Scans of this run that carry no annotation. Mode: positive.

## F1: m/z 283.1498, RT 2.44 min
big peaks (over 33%) | 283.1519
mid-size peaks (8 to 33%) | 265.1392, 281.1356
small peaks (up to 8%) | 266.1456, 281.0995, 211.0929, 167.0693, 265.2471, 143.0679, 247.1313, 151.0900, 181.0848, 204.1055, 103.0540, 183.0950, 191.1865, 95.0479, 153.0931, 170.9825, 246.0784, 125.0948, 181.1632

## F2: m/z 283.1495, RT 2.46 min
big peaks (over 33%) | 283.1500
mid-size peaks (8 to 33%) | 281.1359, 265.1412
small peaks (up to 8%) | 251.0861, 121.0630, 123.0799, 223.1327, 105.0678, 199.1062, 227.0752, 260.0869, 119.0863, 248.1222, 153.0537, 242.0778, 207.0627, 219.1365, 266.1464, 281.0979, 231.1307, 163.1074, 246.1532

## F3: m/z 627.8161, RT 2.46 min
big peaks (over 33%) | 627.8171, 283.1508
mid-size peaks (8 to 33%) | 365.1336, 265.1437, 284.1520, 480.2296, 110.0698, 253.0914
small peaks (up to 8%) | 467.1874, 201.1235, 311.1433, 367.1649, 129.1135, 580.3010, 167.0717, 285.1568, 595.2881, 369.1761, 323.1423, 483.1337, 347.6700, 504.2817

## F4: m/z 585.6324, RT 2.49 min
big peaks (over 33%) | 585.6365
mid-size peaks (8 to 33%) | 281.1380, 283.1519, 323.1425, 199.0705
small peaks (up to 8%) | 325.1625, 253.0971, 390.2285, 106.0497, 189.0866, 482.2381, 583.1854, 521.1732, 181.0520, 217.0862, 244.1269, 284.1488, 351.1402, 327.1416, 221.0756, 265.1382, 297.1598

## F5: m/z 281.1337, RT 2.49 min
big peaks (over 33%) | 281.1349
mid-size peaks (8 to 33%) | 265.1365, 279.0820, 223.1308
small peaks (up to 8%) | 189.0859, 243.0533, 261.0063, 131.0842, 238.1395, 242.0161, 127.0346, 234.0748, 245.1313, 271.0354, 279.1251, 121.1090, 194.0832, 237.1142, 177.1266, 155.1095, 244.0927, 163.1062

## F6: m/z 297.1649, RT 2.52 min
big peaks (over 33%) | 297.1682, 257.2472
mid-size peaks (8 to 33%) | 295.1547, 203.0673, 245.1138, 149.0595, 191.1098, 203.1007, 251.1233, 155.0600, 153.0929, 144.0549, 295.1128, 120.0633, 145.0693, 173.0948, 174.0601, 221.1201, 121.0434, 129.0699, 163.1138, 176.0567

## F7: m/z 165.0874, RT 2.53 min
big peaks (over 33%) | 105.0324, 163.0751, 165.0883
mid-size peaks (8 to 33%) | 105.0679, 103.0540, 109.0517, 137.0582, 147.0799, 143.0452, 115.0539, 119.0872, 120.0797, 121.0995, 131.0342, 76.0004, 110.1054, 123.0785, 109.0980, 149.1164, 163.0296, 131.1047, 121.0609

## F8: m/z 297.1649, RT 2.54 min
big peaks (over 33%) | 297.1659
mid-size peaks (8 to 33%) | 295.1548, 91.0535
small peaks (up to 8%) | 135.0432, 245.1127, 149.0558, 203.0724, 255.7559, 275.2563, 272.0774, 185.0913, 189.0915, 245.0567, 179.1114, 197.1419, 260.0598, 281.1637, 130.0710, 143.1044, 229.1040, 288.0902, 169.0010

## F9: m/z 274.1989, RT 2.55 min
big peaks (over 33%) | 215.1273, 274.2002
mid-size peaks (8 to 33%) | 216.1310, 231.1146, 166.0845, 120.0818, 259.1550
small peaks (up to 8%) | 141.0536, 241.1376, 217.1320, 223.1347, 193.1206, 212.0784, 181.1197, 203.0829, 257.2447, 129.0576, 209.1209, 226.0926, 211.0949, 133.1018, 189.1079

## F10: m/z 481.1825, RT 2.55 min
big peaks (over 33%) | 137.0586, 315.1205
mid-size peaks (8 to 33%) | 194.0718, 122.0363, 297.1128, 223.0718, 309.1073, 222.0638, 463.1661, 251.0710, 271.0945, 221.0571, 237.0878, 327.1178, 234.0682, 138.0573, 316.1254, 451.1790, 151.0394, 165.0721, 166.0762, 251.1214

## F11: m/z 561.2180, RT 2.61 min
big peaks (over 33%) | 387.1327, 231.0553
mid-size peaks (8 to 33%) | 213.0430, 337.1043, 388.1362, 401.1645, 249.0637, 181.0487, 207.1362, 167.0668, 195.0312, 301.1125, 311.1402, 338.1085, 389.1388, 199.0577, 281.1306, 263.1211, 287.0921, 287.1492, 448.1647, 473.1359

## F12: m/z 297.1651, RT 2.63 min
big peaks (over 33%) | 297.1667
mid-size peaks (8 to 33%) | 295.1091, 257.2448, 125.0954, 295.1512, 95.0492, 107.0478, 97.0608, 209.1204, 195.1029, 273.1411, 126.0954, 181.9564, 187.0972, 113.0920, 183.1052, 257.0963, 93.0372, 105.0333, 180.1080, 199.0953, 221.1121

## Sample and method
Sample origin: Homo sapiens
Instrument: maXis
Study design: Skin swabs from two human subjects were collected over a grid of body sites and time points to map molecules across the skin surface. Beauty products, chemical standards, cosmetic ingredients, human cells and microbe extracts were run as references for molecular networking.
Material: skin swab
Study: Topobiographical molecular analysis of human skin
